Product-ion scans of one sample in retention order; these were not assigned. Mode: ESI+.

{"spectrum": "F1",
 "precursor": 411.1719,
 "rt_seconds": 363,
 "mzs": [175.0981, 217.1203, 224.9331, 261.1750, 275.1633, 299.1544, 299.9128, 301.1674, 305.1996, 331.2120, 349.2562, 363.3507, 365.1797, 380.9964, 393.1627, 394.0468, 395.1628, 411.1765],
 "intensities": [31, 20, 22, 16, 15, 20, 17, 15, 25, 34, 17, 16, 19, 17, 45, 24, 17, 100]}

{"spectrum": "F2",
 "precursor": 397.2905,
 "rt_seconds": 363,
 "mzs": [85.1010, 107.0717, 133.0873, 142.0758, 151.0966, 227.0709, 227.0843, 248.9604, 263.1043, 319.2869, 342.2447, 351.1274, 357.8543, 359.2586, 367.8716, 395.2666, 395.7533, 397.2915],
 "intensities": [15, 13, 18, 18, 42, 16, 15, 17, 13, 100, 16, 14, 14, 13, 20, 14, 14, 46]}

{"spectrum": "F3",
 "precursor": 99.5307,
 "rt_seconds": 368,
 "mzs": [87.0029, 90.5270, 90.7548, 96.5703, 97.0255, 99.5305],
 "intensities": [18, 33, 3, 16, 2, 100]}

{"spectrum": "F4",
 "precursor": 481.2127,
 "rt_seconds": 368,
 "mzs": [225.1532, 241.1487, 243.1628, 259.1622, 261.1703, 269.1823, 279.1892, 287.1887, 305.1998, 331.2148, 349.2309, 375.2404, 376.2469, 399.2351, 401.2611, 419.2681, 420.2647, 481.2131],
 "intensities": [11, 7, 11, 5, 13, 7, 4, 13, 6, 14, 8, 22, 4, 4, 12, 30, 5, 100]}

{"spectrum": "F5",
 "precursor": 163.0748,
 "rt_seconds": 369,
 "mzs": [102.9681, 105.0343, 125.9864, 146.0631],
 "intensities": [16, 100, 35, 55]}

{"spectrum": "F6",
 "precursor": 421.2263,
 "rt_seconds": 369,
 "mzs": [137.1291, 146.0804, 190.9487, 222.9726, 222.9969, 224.0855, 227.9775, 243.1765, 254.1298, 258.9971, 329.8762, 341.2633, 342.2708, 383.1635, 393.7921, 401.1674, 401.3078, 419.1817],
 "intensities": [24, 36, 18, 16, 22, 32, 27, 24, 31, 20, 36, 17, 28, 16, 17, 38, 19, 100]}

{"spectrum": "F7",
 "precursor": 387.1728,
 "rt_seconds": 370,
 "mzs": [136.9214, 154.9293, 172.9771, 190.9543, 208.9615, 308.9084, 333.1461, 340.3735, 351.1443, 366.2035, 369.1624, 370.1665, 374.9465, 377.0227, 380.3033, 385.2752, 385.3066, 387.1732],
 "intensities": [10, 10, 5, 16, 4, 4, 5, 7, 6, 7, 100, 15, 5, 5, 5, 12, 5, 42]}

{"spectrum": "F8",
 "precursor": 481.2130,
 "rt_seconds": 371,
 "mzs": [144.0810, 158.1248, 202.8974, 225.1557, 233.0657, 241.1425, 243.1607, 287.1885, 305.1997, 331.2187, 375.2415, 383.9974, 401.2537, 402.2405, 409.1851, 419.2712, 463.2461, 481.2138],
 "intensities": [3, 3, 3, 4, 4, 3, 8, 9, 7, 6, 14, 3, 13, 5, 4, 17, 3, 100]}

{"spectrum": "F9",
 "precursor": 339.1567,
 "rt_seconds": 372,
 "mzs": [111.0781, 124.0346, 142.9402, 160.9464, 284.8648, 289.9174, 292.9062, 296.2910, 297.2984, 305.9048, 312.8955, 315.8630, 337.1039, 337.2574, 339.1569],
 "intensities": [6, 6, 5, 5, 9, 6, 4, 33, 5, 6, 9, 7, 16, 6, 100]}

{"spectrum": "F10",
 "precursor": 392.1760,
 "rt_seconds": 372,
 "mzs": [172.9440, 190.9507, 208.9609, 232.0698, 251.1897, 263.1499, 293.1989, 317.1965, 321.1143, 328.9187, 333.1465, 334.1885, 349.1825, 354.1520, 369.1630, 372.2440, 387.1698, 387.2352],
 "intensities": [45, 36, 23, 19, 22, 19, 18, 27, 19, 23, 24, 18, 43, 39, 65, 17, 100, 22]}

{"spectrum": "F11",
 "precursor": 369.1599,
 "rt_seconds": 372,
 "mzs": [136.9205, 165.9147, 172.9483, 190.9542, 208.9649, 222.9906, 287.1263, 292.8749, 326.1324, 333.1774, 351.1564, 353.2695, 362.8923, 367.2288, 367.2664, 367.3679, 367.4315, 369.1612],
 "intensities": [19, 17, 15, 43, 18, 12, 13, 19, 10, 14, 16, 11, 12, 20, 22, 22, 19, 100]}

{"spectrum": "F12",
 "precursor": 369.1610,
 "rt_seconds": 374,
 "mzs": [154.9300, 157.0841, 190.9514, 192.8724, 194.9495, 208.9676, 209.0589, 212.9230, 220.0717, 255.0906, 293.3382, 308.8084, 315.8422, 322.3106, 328.1163, 333.1545, 351.2839, 367.3619],
 "intensities": [50, 61, 89, 83, 76, 82, 51, 49, 50, 83, 53, 62, 72, 100, 71, 65, 74, 36]}

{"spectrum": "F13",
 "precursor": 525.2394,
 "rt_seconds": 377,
 "mzs": [151.0713, 189.0391, 233.0752, 261.1682, 269.1809, 287.1900, 313.2041, 331.2122, 340.8552, 357.2302, 375.2395, 401.2632, 419.2703, 445.2919, 446.2890, 447.2948, 522.6424, 525.2414],
 "intensities": [5, 5, 5, 8, 5, 7, 5, 12, 5, 8, 5, 7, 10, 26, 5, 5, 5, 100]}

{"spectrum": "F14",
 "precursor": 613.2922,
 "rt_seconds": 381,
 "mzs": [104.0723, 159.0826, 172.1036, 187.0101, 223.1386, 233.0681, 241.2177, 255.2398, 277.0948, 283.2682, 323.1753, 358.9747, 361.2419, 419.2632, 533.3452, 605.4296, 611.3365, 613.2925],
 "intensities": [10, 8, 10, 8, 7, 14, 12, 7, 14, 7, 8, 8, 8, 8, 25, 7, 8, 100]}

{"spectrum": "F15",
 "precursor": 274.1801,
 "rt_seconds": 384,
 "mzs": [105.0827, 183.1825, 219.0852, 227.9616, 238.1475, 254.9540, 255.0884, 256.1826, 257.0106, 257.1046, 258.1902, 259.1151, 274.1804],
 "intensities": [12, 3, 6, 9, 12, 6, 8, 8, 8, 4, 9, 8, 100]}

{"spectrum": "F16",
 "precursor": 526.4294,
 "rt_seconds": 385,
 "mzs": [131.1080, 132.1127, 145.1224, 149.1362, 203.1639, 217.1807, 221.1735, 275.2264, 276.2243, 293.2341, 347.2780, 365.2836, 431.1689, 509.4053, 510.4149, 511.4166, 524.2753, 526.4249],
 "intensities": [21, 6, 9, 5, 25, 14, 17, 14, 5, 8, 8, 10, 5, 100, 21, 5, 5, 17]}

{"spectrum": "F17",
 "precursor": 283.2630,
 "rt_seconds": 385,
 "mzs": [85.1000, 111.1154, 131.1057, 157.1212, 163.1378, 171.1394, 185.1886, 199.1725, 199.1995, 213.1932, 227.2013, 239.9312, 247.2447, 249.1467, 252.0625, 265.2542, 266.2088, 283.2595],
 "intensities": [18, 15, 19, 37, 16, 15, 19, 14, 15, 14, 17, 23, 61, 15, 19, 100, 16, 56]}

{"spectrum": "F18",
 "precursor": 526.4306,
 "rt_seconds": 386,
 "mzs": [129.0923, 131.1076, 145.1226, 149.1180, 203.1639, 217.1779, 221.1708, 255.2247, 275.2238, 276.2257, 289.2422, 293.2350, 325.2407, 347.2810, 437.3495, 509.4064, 510.4116, 526.4317],
 "intensities": [3, 32, 7, 22, 34, 4, 10, 4, 11, 6, 5, 6, 4, 12, 4, 100, 27, 23]}

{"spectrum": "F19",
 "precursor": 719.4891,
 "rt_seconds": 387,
 "mzs": [101.0707, 139.0694, 240.1263, 247.9247, 255.0661, 277.0914, 285.2380, 345.1805, 386.8342, 387.1564, 438.5024, 543.2534, 564.3882, 639.7399, 698.3961, 717.1785, 717.9742, 719.4901],
 "intensities": [6, 6, 4, 4, 4, 5, 5, 5, 4, 4, 4, 5, 4, 6, 5, 4, 5, 100]}

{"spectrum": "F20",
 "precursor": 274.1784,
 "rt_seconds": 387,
 "mzs": [165.0450, 175.0978, 193.1575, 218.8938, 231.0903, 238.1541, 250.9332, 257.1044, 259.1184, 261.1337],
 "intensities": [46, 33, 24, 26, 34, 100, 47, 59, 42, 36]}

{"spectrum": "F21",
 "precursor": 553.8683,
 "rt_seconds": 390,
 "mzs": [89.0592, 133.0821, 177.1096, 227.1980, 257.2433, 268.0899, 274.1718, 276.1580, 333.1898, 339.2450, 360.8663, 376.1902, 404.9503, 458.8310, 509.8370, 550.6545, 551.8267, 553.8675],
 "intensities": [80, 100, 83, 58, 33, 37, 37, 53, 61, 29, 31, 30, 34, 32, 31, 30, 30, 63]}

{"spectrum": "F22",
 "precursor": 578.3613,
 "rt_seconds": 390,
 "mzs": [95.0844, 97.1021, 103.0740, 133.0876, 147.1016, 149.0624, 163.0736, 178.1118, 221.1413, 227.2006, 228.1989, 338.2250, 377.2175, 483.2356, 524.2563, 537.2564, 570.2248, 575.4026],
 "intensities": [5, 5, 11, 7, 10, 6, 5, 5, 6, 100, 5, 6, 6, 5, 6, 6, 5, 6]}

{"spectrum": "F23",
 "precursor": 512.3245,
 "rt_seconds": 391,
 "mzs": [89.0594, 133.0872, 144.0785, 166.0921, 175.0984, 177.1102, 189.0938, 227.2008, 283.1732, 375.2048, 419.2313, 501.3282, 507.9942, 509.3204, 509.3561, 509.8175, 510.7768, 512.3249],
 "intensities": [11, 13, 4, 4, 3, 8, 3, 26, 6, 4, 4, 5, 4, 7, 3, 4, 4, 100]}

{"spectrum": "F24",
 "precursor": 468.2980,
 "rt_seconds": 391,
 "mzs": [89.0589, 110.1058, 133.0867, 177.1115, 188.1068, 243.1525, 258.2582, 283.1739, 316.7231, 333.1924, 365.1330, 373.2123, 453.2061, 457.3031, 457.8151, 465.2892, 465.7899, 468.2974],
 "intensities": [3, 2, 7, 13, 3, 2, 2, 5, 2, 4, 2, 5, 2, 5, 3, 6, 13, 100]}

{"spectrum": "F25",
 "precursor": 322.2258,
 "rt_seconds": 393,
 "mzs": [131.0004, 211.2056, 212.2025, 223.0439, 223.9335, 243.0483, 285.1702, 285.2387, 301.1472, 303.1850, 303.2618, 304.2570, 311.2042, 322.2289],
 "intensities": [34, 67, 44, 52, 36, 40, 29, 30, 31, 100, 46, 30, 51, 33]}

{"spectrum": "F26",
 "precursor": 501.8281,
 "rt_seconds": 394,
 "mzs": [89.0618, 103.0793, 109.0991, 133.0874, 183.1711, 225.1124, 227.2007, 227.2378, 228.2066, 233.0741, 399.2346, 417.3143, 476.2846, 501.8317],
 "intensities": [5, 4, 4, 4, 3, 3, 100, 2, 11, 3, 3, 3, 2, 8]}

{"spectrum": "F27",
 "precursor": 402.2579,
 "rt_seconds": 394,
 "mzs": [89.0630, 133.0838, 140.0372, 159.0815, 159.1174, 171.0573, 177.1143, 189.0342, 261.0962, 283.1688, 341.2162, 357.2220, 377.7343, 379.2322, 384.7059, 395.2201, 400.2576, 402.2605],
 "intensities": [16, 8, 49, 9, 9, 9, 10, 8, 10, 9, 8, 9, 11, 9, 11, 10, 18, 100]}

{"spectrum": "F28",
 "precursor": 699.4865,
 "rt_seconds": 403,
 "mzs": [99.0439, 103.0757, 133.0861, 191.1242, 215.2749, 227.2007, 228.2021, 255.2303, 283.2610, 301.2152, 359.2763, 361.2795, 409.8936, 507.3100, 534.8120, 697.4172, 697.4685, 699.4850],
 "intensities": [5, 14, 10, 6, 6, 100, 14, 31, 15, 5, 6, 6, 5, 5, 6, 14, 9, 15]}

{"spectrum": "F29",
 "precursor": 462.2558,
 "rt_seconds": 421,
 "mzs": [133.0883, 176.1505, 196.0028, 197.1419, 210.1169, 299.0583, 307.2266, 307.2648, 324.3287, 332.2345, 371.0987, 374.1733, 378.1878, 444.2464, 444.3405, 445.2471, 446.2375, 462.2563],
 "intensities": [2, 2, 2, 2, 1, 1, 2, 1, 2, 1, 1, 1, 1, 39, 1, 10, 3, 100]}

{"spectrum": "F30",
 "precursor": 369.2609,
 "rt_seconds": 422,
 "mzs": [147.1122, 149.0685, 151.1504, 185.1113, 197.0634, 268.2587, 270.1566, 324.3243, 325.3325, 369.2663],
 "intensities": [8, 6, 8, 6, 10, 7, 7, 11, 5, 100]}

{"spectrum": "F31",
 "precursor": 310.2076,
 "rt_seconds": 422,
 "mzs": [101.0594, 182.1062, 188.1470, 193.1157, 202.1254, 223.0840, 237.1005, 237.1307, 238.0609, 238.1490, 239.2648, 274.1815, 274.9572, 302.2085, 308.1787, 310.2094],
 "intensities": [4, 1, 2, 4, 6, 4, 13, 6, 3, 7, 1, 20, 1, 3, 3, 100]}

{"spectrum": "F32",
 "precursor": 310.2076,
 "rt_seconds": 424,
 "mzs": [111.0914, 157.1228, 187.0737, 202.1086, 205.0724, 210.1228, 219.1013, 229.1452, 234.1065, 237.0943, 237.1446, 238.1510, 274.1767, 277.1233, 288.0069, 291.1266, 291.1519, 310.2066],
 "intensities": [5, 5, 4, 7, 5, 6, 8, 4, 3, 5, 5, 10, 34, 6, 5, 5, 3, 100]}

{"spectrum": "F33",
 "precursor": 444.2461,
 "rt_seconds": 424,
 "mzs": [149.0286, 165.0538, 177.9954, 179.9897, 228.1017, 231.9984, 239.2347, 316.2367, 324.3215, 325.2303, 337.1068, 343.2485, 354.2291, 384.2882, 427.2595, 442.2759, 442.4162, 444.2448],
 "intensities": [11, 9, 9, 9, 15, 8, 9, 8, 7, 10, 10, 11, 7, 8, 8, 8, 11, 100]}

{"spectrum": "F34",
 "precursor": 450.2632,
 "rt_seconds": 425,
 "mzs": [133.0918, 190.9995, 239.1766, 298.1266, 350.1411, 369.2583, 385.1235, 387.3105, 409.1761, 415.3501, 416.3328, 435.1978, 439.7462, 450.2623],
 "intensities": [3, 3, 3, 3, 1, 4, 2, 1, 4, 3, 5, 3, 3, 100]}

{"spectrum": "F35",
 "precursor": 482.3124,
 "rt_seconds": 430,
 "mzs": [89.0577, 103.0751, 111.0791, 111.1157, 133.0873, 255.2313, 256.2383, 295.1606, 444.2464, 445.2454, 446.2372, 462.2539, 463.2571, 464.2557, 465.2552, 479.2965, 480.2672, 482.3091],
 "intensities": [8, 11, 6, 6, 15, 100, 15, 6, 37, 14, 7, 72, 16, 15, 6, 11, 25, 56]}

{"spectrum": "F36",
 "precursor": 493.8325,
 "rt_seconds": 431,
 "mzs": [97.0992, 103.0745, 133.0861, 147.1013, 191.1300, 211.2009, 216.1778, 237.1665, 255.2309, 256.2360, 257.2334, 293.2052, 380.2291, 383.2699, 450.2678, 479.3923, 491.3446, 493.8294],
 "intensities": [2, 5, 3, 5, 3, 3, 2, 3, 100, 22, 3, 2, 3, 2, 3, 6, 3, 7]}

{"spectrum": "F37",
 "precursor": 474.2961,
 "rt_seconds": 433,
 "mzs": [103.0737, 135.1162, 165.1266, 184.9936, 217.1419, 255.2309, 255.2720, 256.2346, 256.2839, 285.2358, 366.0811, 378.2123, 389.1870, 400.2483, 429.2451, 471.3404, 471.7906, 474.3012],
 "intensities": [8, 6, 5, 4, 5, 100, 8, 17, 5, 7, 5, 6, 4, 5, 6, 5, 5, 94]}

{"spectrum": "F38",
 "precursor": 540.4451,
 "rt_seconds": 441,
 "mzs": [121.1070, 177.1176, 219.1205, 248.2442, 267.0441, 283.2656, 313.1052, 331.0127, 357.2418, 361.2260, 460.2336, 507.5005, 509.9969, 523.4239, 537.3337, 538.2931, 538.7963, 540.4395],
 "intensities": [38, 32, 24, 33, 23, 74, 23, 36, 24, 29, 23, 77, 29, 100, 61, 41, 30, 54]}

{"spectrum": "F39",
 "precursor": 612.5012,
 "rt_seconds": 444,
 "mzs": [103.0763, 145.1221, 217.1801, 255.2317, 256.2350, 595.4788, 596.4766],
 "intensities": [5, 4, 3, 100, 17, 8, 4]}

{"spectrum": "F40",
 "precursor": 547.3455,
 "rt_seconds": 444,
 "mzs": [119.0901, 177.1064, 226.0828, 283.2624, 335.9106, 339.2938, 377.2162, 415.3455, 442.7509, 443.1619, 467.1981, 485.2977, 489.1905, 542.3689, 544.3220, 544.8719, 545.4127, 547.3496],
 "intensities": [15, 15, 19, 82, 12, 18, 18, 16, 15, 13, 16, 17, 16, 15, 21, 14, 28, 100]}

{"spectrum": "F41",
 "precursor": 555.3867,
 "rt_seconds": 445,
 "mzs": [133.0884, 177.0505, 255.2329, 260.1687, 282.2029, 297.2672, 318.2293, 319.9229, 324.2852, 339.1856, 418.7191, 432.8335, 450.8244, 475.2740, 480.2819, 537.3956, 547.2193, 555.3874],
 "intensities": [3, 3, 3, 2, 3, 2, 2, 2, 2, 2, 2, 3, 3, 3, 2, 5, 3, 100]}

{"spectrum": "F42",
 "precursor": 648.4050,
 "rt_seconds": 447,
 "mzs": [100.1148, 159.0971, 177.1166, 263.0818, 298.1712, 309.2807, 313.2076, 326.2430, 337.2127, 340.2173, 393.2081, 409.1736, 469.3245, 590.3405, 645.9095, 646.4150, 646.4648, 648.4043],
 "intensities": [10, 8, 18, 8, 8, 43, 9, 9, 9, 9, 10, 10, 8, 8, 8, 12, 9, 100]}

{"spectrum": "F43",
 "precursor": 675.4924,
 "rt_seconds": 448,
 "mzs": [89.0529, 110.1055, 123.1204, 166.1716, 179.1087, 209.1175, 223.1539, 263.2360, 297.2778, 307.8861, 320.3724, 372.2265, 391.2007, 437.2538, 446.2612, 659.2878, 673.4335, 675.4889],
 "intensities": [1, 1, 1, 1, 2, 1, 1, 1, 2, 2, 1, 1, 1, 1, 1, 2, 2, 100]}

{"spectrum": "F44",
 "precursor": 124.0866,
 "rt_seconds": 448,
 "mzs": [123.0889, 124.0874, 124.2502],
 "intensities": [13, 100, 7]}

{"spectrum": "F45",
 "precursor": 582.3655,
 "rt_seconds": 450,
 "mzs": [95.0509, 177.1140, 187.0970, 243.0225, 245.2312, 297.2762, 300.0766, 309.2786, 310.2711, 311.2984, 390.8569, 419.2789, 571.3720, 579.3553, 579.4067, 579.8557, 580.4026, 582.3649],
 "intensities": [6, 6, 8, 6, 7, 5, 6, 31, 8, 7, 7, 6, 7, 7, 9, 10, 12, 100]}

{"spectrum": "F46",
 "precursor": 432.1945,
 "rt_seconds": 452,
 "mzs": [149.0228, 195.1172, 223.0479, 242.0456, 256.0125, 273.0110, 274.0237, 275.0612, 286.0252, 300.0491, 302.0501, 303.0621, 312.2633, 349.1019, 364.2413, 422.7611, 430.2967, 432.1931],
 "intensities": [13, 7, 6, 4, 4, 6, 5, 4, 5, 5, 7, 7, 4, 5, 4, 5, 4, 100]}

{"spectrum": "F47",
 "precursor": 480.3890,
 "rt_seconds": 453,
 "mzs": [133.0815, 255.2322, 256.2344, 257.2374, 298.2742, 309.2838, 442.4140, 463.3587, 480.3905],
 "intensities": [2, 100, 18, 2, 2, 3, 2, 6, 18]}

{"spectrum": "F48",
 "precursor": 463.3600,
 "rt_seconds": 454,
 "mzs": [103.0793, 170.0995, 181.0614, 189.0814, 255.2309, 256.2382, 257.2412, 274.2286, 311.2966, 333.0289, 337.1105, 372.6860, 400.1727, 442.2822, 444.2394, 445.3476, 461.3250, 463.3605],
 "intensities": [5, 4, 4, 6, 100, 5, 5, 5, 5, 3, 4, 4, 5, 4, 8, 3, 4, 11]}

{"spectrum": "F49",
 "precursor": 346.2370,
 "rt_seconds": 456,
 "mzs": [201.1108, 210.1149, 217.0676, 223.0835, 234.1122, 238.1620, 239.1544, 245.1628, 260.1198, 265.1771, 269.2451, 291.1437, 309.1500, 310.2057, 310.7167, 331.1750, 332.1746, 346.2367],
 "intensities": [13, 9, 8, 9, 11, 14, 12, 11, 9, 7, 20, 9, 7, 33, 24, 8, 9, 100]}

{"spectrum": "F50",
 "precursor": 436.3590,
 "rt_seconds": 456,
 "mzs": [101.0593, 144.0602, 148.1288, 255.2310, 256.2324, 257.2345, 267.2688, 270.2362, 284.2706, 293.1327, 300.8790, 312.2916, 389.2675, 420.3412, 422.7297, 434.2774, 434.8008],
 "intensities": [3, 5, 2, 100, 11, 2, 5, 4, 5, 3, 3, 3, 3, 2, 2, 3, 3]}

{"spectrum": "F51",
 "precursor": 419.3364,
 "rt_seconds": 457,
 "mzs": [80.9452, 87.0413, 147.1016, 191.1967, 243.0502, 255.2304, 255.2972, 256.2354, 271.2582, 293.0536, 305.2445, 313.2006, 314.2001, 354.3612, 366.3114, 379.2286, 416.2283, 417.2062],
 "intensities": [9, 8, 11, 11, 15, 100, 23, 13, 10, 15, 8, 15, 13, 13, 8, 13, 20, 11]}

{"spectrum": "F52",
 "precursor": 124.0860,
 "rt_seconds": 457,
 "mzs": [123.0913, 123.9772, 124.0302, 124.0868],
 "intensities": [14, 10, 15, 100]}

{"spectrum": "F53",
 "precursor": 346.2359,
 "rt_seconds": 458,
 "mzs": [99.0786, 167.0208, 208.1250, 220.0938, 221.1487, 229.1479, 237.0997, 238.1457, 265.1800, 269.2455, 274.1811, 284.9926, 291.1475, 301.7032, 310.2006, 310.7131, 331.3172, 346.2345],
 "intensities": [4, 6, 6, 4, 5, 6, 4, 7, 6, 4, 13, 5, 6, 7, 14, 12, 6, 100]}

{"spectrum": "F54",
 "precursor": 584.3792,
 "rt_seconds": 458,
 "mzs": [133.0816, 133.1044, 179.1391, 193.1070, 198.0600, 238.0802, 241.1513, 311.3021, 327.2275, 387.2710, 439.2654, 481.2632, 522.3280, 551.3181, 569.5306, 581.3928, 582.3572, 584.3826],
 "intensities": [9, 6, 7, 5, 6, 5, 7, 6, 6, 6, 5, 5, 5, 7, 11, 9, 9, 100]}

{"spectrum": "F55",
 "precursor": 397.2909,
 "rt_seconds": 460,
 "mzs": [97.0655, 176.1125, 195.0652, 195.1020, 205.8474, 268.1131, 286.2322, 331.1773, 337.2291, 339.2143, 361.1580, 379.8265, 381.3211, 395.2574, 397.2915],
 "intensities": [1, 1, 3, 2, 3, 2, 1, 2, 2, 1, 1, 1, 2, 3, 100]}

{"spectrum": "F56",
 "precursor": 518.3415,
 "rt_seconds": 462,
 "mzs": [85.0992, 89.0531, 133.0849, 166.0885, 177.1121, 207.0574, 225.2594, 232.1174, 236.0443, 283.1711, 333.1821, 351.1977, 373.7057, 395.7317, 409.1765, 499.2525, 516.3455, 518.3431],
 "intensities": [4, 6, 7, 4, 4, 4, 4, 4, 3, 5, 4, 5, 4, 9, 3, 3, 7, 100]}

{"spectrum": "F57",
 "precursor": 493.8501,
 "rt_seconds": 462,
 "mzs": [89.0679, 99.0802, 99.1133, 131.0938, 133.0862, 144.0741, 155.1806, 233.1699, 283.1713, 329.2090, 366.2657, 370.7299, 373.2164, 378.6976, 390.2650, 435.2242, 479.3354, 493.8515],
 "intensities": [24, 31, 25, 27, 90, 29, 43, 39, 31, 30, 24, 27, 100, 25, 32, 24, 31, 48]}

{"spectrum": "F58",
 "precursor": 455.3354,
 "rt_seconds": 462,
 "mzs": [144.0797, 267.2582, 271.2171, 283.1692, 324.0915, 354.2065, 395.2934, 399.7016, 431.2353, 439.3495, 452.7999, 453.3149],
 "intensities": [73, 60, 32, 47, 38, 37, 62, 61, 27, 37, 58, 100]}

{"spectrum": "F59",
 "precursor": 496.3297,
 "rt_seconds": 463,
 "mzs": [85.1018, 89.0580, 117.0909, 175.0926, 177.1198, 183.1001, 188.1017, 200.8652, 243.1457, 297.0614, 373.2237, 374.2116, 401.2907, 437.2265, 482.2710, 485.3452, 494.3310, 496.3271],
 "intensities": [5, 2, 3, 2, 2, 2, 3, 3, 3, 2, 6, 3, 2, 2, 2, 4, 3, 100]}

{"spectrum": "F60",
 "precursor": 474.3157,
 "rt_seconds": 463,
 "mzs": [85.0998, 89.0640, 121.0654, 127.1526, 133.0902, 215.0549, 276.1597, 309.2215, 309.2842, 334.2075, 351.1973, 351.6950, 369.2527, 375.1981, 455.0562, 471.3054, 472.3615, 474.3164],
 "intensities": [3, 3, 4, 3, 3, 2, 3, 2, 3, 2, 5, 2, 2, 3, 2, 4, 5, 100]}

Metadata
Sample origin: Homo sapiens
Instrument: maXis
Study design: Skin swabs from healthy women were analysed by LC-MS/MS to study chemical changes on facial skin relevant to a beauty product. Samples come from several skin sites (A and B series, sites 01-03) across panelists and plates, with blanks and a reference personal care product.
Run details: method: C18 reverse phase, ESI positive, maXis; clinical group: healthy; extract: ethanol-water 1:1; material: facial skin swab
Project: Shiseido skin samples
Accession: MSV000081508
